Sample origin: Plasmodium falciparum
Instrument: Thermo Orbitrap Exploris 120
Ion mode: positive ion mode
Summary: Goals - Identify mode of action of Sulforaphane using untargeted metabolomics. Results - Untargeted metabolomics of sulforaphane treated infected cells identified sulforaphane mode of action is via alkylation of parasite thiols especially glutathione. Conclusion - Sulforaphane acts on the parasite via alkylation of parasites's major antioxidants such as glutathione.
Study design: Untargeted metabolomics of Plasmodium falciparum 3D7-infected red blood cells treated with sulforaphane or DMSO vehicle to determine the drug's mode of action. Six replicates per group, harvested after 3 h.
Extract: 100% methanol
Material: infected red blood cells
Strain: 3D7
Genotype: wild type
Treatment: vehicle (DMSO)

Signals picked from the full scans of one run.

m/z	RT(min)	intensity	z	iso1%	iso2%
425.205	14.48	3.2e6	1	23	3
118.086	14.49	2.5e6	-	-	-
178.873	14.54	2.5e6	-	-	-
94.930	14.57	9.4e6	-	-	-
90.091	14.64	4.3e6	-	-	-
369.250	14.72	5.5e6	1	20	2
166.089	14.72	4.1e6	-	-	-
118.086	14.72	2.8e6	-	-	-
357.250	14.73	2.5e7	1	18	2
179.128	14.73	7.5e6	2	20	-
90.091	14.90	5.1e6	-	-	-
89.071	14.95	2.7e6	-	-	-
74.096	14.95	2.6e6	-	-	-
250.051	14.96	6.6e6	1	6	6
166.089	14.96	4.8e6	-	-	-
104.107	15.01	3.6e7	-	-	-
90.091	15.02	5.7e6	-	-	-
166.089	15.02	5.5e6	-	-	-
498.402	15.02	3.9e6	-	-	-
89.071	15.02	3.0e6	-	-	-
118.086	15.02	2.8e6	-	-	-
74.096	15.02	2.6e6	-	-	-
475.326	15.02	2.5e6	1	24	-
104.107	15.08	1.3e8	1	7	-
203.150	15.08	6.5e6	1	8	-
189.160	15.10	4.7e7	1	10	-
104.107	15.12	1.8e8	1	5	-
104.107	15.16	2.2e8	1	4	-
166.089	15.16	5.0e6	-	-	-
89.071	15.16	3.1e6	-	-	-
104.107	15.21	1.6e8	1	8	-
227.175	15.21	2.9e7	-	-	-
246.181	15.24	7.0e6	1	11	-
90.091	15.24	5.1e6	-	-	-
74.096	15.24	2.5e6	-	-	-
166.089	15.30	4.3e6	1	7	-
74.096	15.30	2.5e6	-	-	-
133.097	15.35	2.6e6	1	5	-
90.091	15.36	4.5e6	-	-	-
118.086	15.39	2.5e6	-	-	-
257.933	15.44	5.7e6	-	-	-
166.089	15.62	2.5e6	-	-	-
265.112	15.67	4.3e6	1	12	5
147.113	15.81	1.7e7	1	0	1
358.201	15.81	4.3e6	1	13	5
90.091	16.16	4.3e6	-	-	-
74.096	16.16	3.4e6	-	-	-
74.096	16.38	3.7e6	-	-	-
175.119	16.41	2.7e6	-	-	-
90.091	16.44	4.5e6	-	-	-
227.175	16.46	1.7e7	-	-	-
214.091	16.47	2.5e6	-	-	-
118.086	16.52	2.6e6	-	-	-
74.096	16.53	4.0e6	-	-	-
90.091	16.58	5.5e6	-	-	-
176.122	16.61	4.6e6	1	3	-
175.119	16.67	8.3e7	1	7	-
386.207	16.70	1.0e7	1	13	4
118.086	16.73	2.5e6	-	-	-
212.095	16.75	7.6e7	-	-	-
90.091	16.75	7.8e6	1	5	-
74.096	16.75	3.9e6	-	-	-
176.122	16.79	4.4e6	-	-	-
90.091	16.81	7.0e6	-	-	-
118.086	16.81	2.4e6	-	-	-
176.123	16.85	2.7e6	-	-	-
90.091	16.90	6.0e6	-	-	-
227.175	16.93	1.2e7	-	-	-
118.086	16.93	2.7e6	-	-	-
74.096	16.95	4.3e6	1	5	-
90.091	16.98	5.6e6	-	-	-
90.091	17.01	5.5e6	-	-	-
74.096	17.08	3.7e6	-	-	-
288.093	17.11	1.0e7	1	8	-
214.091	17.19	4.4e6	-	-	-
171.113	17.19	2.5e6	-	-	-
74.096	17.30	4.2e6	-	-	-
118.086	17.30	2.8e6	-	-	-
90.091	17.35	4.6e6	-	-	-
212.095	17.39	1.1e8	-	-	-
214.091	17.39	5.2e6	1	6	-
213.098	17.44	8.3e6	1	2	-
74.096	17.50	3.6e6	-	-	-
118.086	17.50	2.6e6	-	-	-
74.096	17.66	3.2e6	-	-	-
171.113	17.73	2.4e6	-	-	-
279.159	17.81	5.2e6	1	15	-
349.265	17.81	4.2e6	2	44	-
339.264	17.81	3.6e6	-	-	-
276.196	17.82	1.8e7	1	17	2
75.502	17.82	5.0e6	-	-	-
278.211	17.82	2.7e6	1	21	-
340.260	17.86	1.8e8	2	42	-
497.338	17.86	4.4e6	1	28	-
272.233	17.86	4.3e6	1	17	-
613.417	17.87	2.9e6	1	34	11
75.502	17.90	1.3e7	-	-	-
75.613	17.90	5.2e6	-	-	-
209.165	17.92	3.3e6	-	-	-
343.296	17.92	3.0e6	1	19	-
227.175	17.93	2.4e8	1	13	1
393.311	17.93	4.1e6	1	26	-
498.402	17.95	1.3e7	1	27	-
725.573	17.99	3.4e6	1	25	-
215.175	18.01	2.5e6	-	-	-
724.570	18.04	9.4e6	-	-	-
462.349	18.05	3.1e6	2	59	-
453.316	18.08	4.3e6	-	-	-
453.327	18.10	8.3e6	-	-	-
680.514	18.12	3.3e8	-	-	-
401.265	18.12	6.3e7	-	-	-
471.374	18.12	2.5e7	-	-	-
75.613	18.12	1.5e7	-	-	-
456.353	18.12	5.1e6	-	-	-
75.725	18.12	2.7e6	-	-	-
696.538	18.13	3.0e7	1	42	-
627.433	18.13	5.1e6	-	-	-
905.680	18.13	2.5e6	1	64	-
453.370	18.15	4.6e6	1	22	-
203.086	18.15	3.1e6	-	-	-
453.845	18.16	1.5e7	-	-	-
402.268	18.16	1.4e7	1	14	-
202.078	18.16	8.8e6	-	-	-
679.473	18.16	4.5e6	-	-	-
227.677	18.16	2.7e6	-	-	-
453.343	18.18	1.3e9	1	27	4
470.370	18.18	9.0e7	-	-	-
681.518	18.18	7.2e7	1	15	-
472.377	18.18	3.7e6	-	-	-
698.545	18.18	2.8e6	-	-	-
679.511	18.19	7.8e8	-	-	-
75.502	18.19	3.7e7	-	-	-
75.613	18.19	1.5e7	-	-	-
475.326	18.19	3.9e6	-	-	-
453.376	18.21	2.6e6	1	23	-
453.322	18.22	9.5e6	1	26	-
718.538	18.24	2.8e6	1	47	-
679.481	18.25	5.2e6	-	-	-
680.500	18.25	4.6e6	-	-	-
75.613	18.30	1.1e7	-	-	-
144.982	18.30	6.9e6	-	-	-
701.494	18.31	9.5e6	1	34	8
324.846	18.37	7.2e6	-	-	-
326.844	18.37	3.4e6	-	-	-
233.915	18.42	2.0e7	-	-	-
235.913	18.42	1.8e7	1	5	22
322.848	18.42	5.4e6	-	-	-
144.982	18.45	1.1e7	1	4	40
760.585	18.48	1.0e7	1	44	-
813.685	18.48	6.5e6	1	53	-
788.617	18.49	8.3e6	1	46	12
787.669	18.49	2.8e6	1	51	15
144.982	18.62	7.8e6	-	-	-
144.982	18.71	5.8e6	-	-	-
146.980	18.91	2.4e6	-	-	-
81.045	19.01	2.8e6	-	-	-
75.502	19.06	3.3e6	-	-	-
81.045	19.21	3.0e6	-	-	-
75.502	19.24	3.1e6	-	-	-
75.502	19.35	3.1e6	-	-	-
144.982	19.38	3.1e6	-	-	-
144.982	19.45	3.2e6	-	-	-
75.502	19.53	3.4e6	-	-	-
144.982	19.59	3.0e6	-	-	-
81.045	19.65	3.3e6	-	-	-
75.502	19.67	3.3e6	-	-	-
75.502	19.99	3.5e6	-	-	-
144.982	20.00	2.9e6	-	-	-
144.982	20.11	2.9e6	-	-	-
75.502	20.69	3.6e6	-	-	-
